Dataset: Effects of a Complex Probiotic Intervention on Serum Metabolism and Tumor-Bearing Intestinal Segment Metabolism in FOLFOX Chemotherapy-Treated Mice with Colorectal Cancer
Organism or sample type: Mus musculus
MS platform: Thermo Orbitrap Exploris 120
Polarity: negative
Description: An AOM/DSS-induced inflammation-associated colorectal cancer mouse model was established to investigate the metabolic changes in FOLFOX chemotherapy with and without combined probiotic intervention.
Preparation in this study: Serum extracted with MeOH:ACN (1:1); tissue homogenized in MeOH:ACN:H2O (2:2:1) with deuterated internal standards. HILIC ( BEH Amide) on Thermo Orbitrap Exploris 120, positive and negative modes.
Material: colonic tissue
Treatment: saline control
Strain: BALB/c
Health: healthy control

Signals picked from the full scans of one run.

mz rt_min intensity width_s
211.083 3.60 1.3e5 4
254.014 3.61 6.6e5 11
236.004 3.61 2.6e5 13
188.067 3.61 1.8e5 3
243.061 3.61 1.4e5 3
345.069 3.61 1.4e5 15
241.011 3.62 3.8e5 3
344.957 3.62 2.4e5 15
360.988 3.62 2.0e5 13
447.033 3.62 1.4e5 12
73.029 3.63 1.5e6 3
77.054 3.63 8.4e5 3
120.038 3.63 3.0e5 3
102.027 3.63 2.7e5 5
262.954 3.63 2.4e5 13
365.030 3.63 1.9e5 11
231.098 3.63 1.8e5 3
389.034 3.63 1.3e5 2
131.034 3.64 5.8e5 3
264.024 3.64 3.6e5 3
368.009 3.64 3.5e5 3
266.999 3.64 2.7e5 3
283.028 3.64 2.5e5 5
442.991 3.64 2.0e5 18
495.169 3.64 1.7e5 3
156.004 3.64 1.6e5 38
532.015 3.64 1.5e5 3
204.004 3.64 1.4e5 3
282.957 3.64 1.4e5 7
188.056 3.66 1.4e6 3
215.032 3.66 1.0e6 3
299.016 3.66 9.2e5 5
359.118 3.66 7.0e5 3
217.029 3.66 3.1e5 4
314.027 3.66 2.6e5 8
208.985 3.66 2.2e5 3
164.011 3.66 2.0e5 6
329.027 3.66 1.9e5 5
212.032 3.66 1.8e5 3
298.032 3.66 1.5e5 9
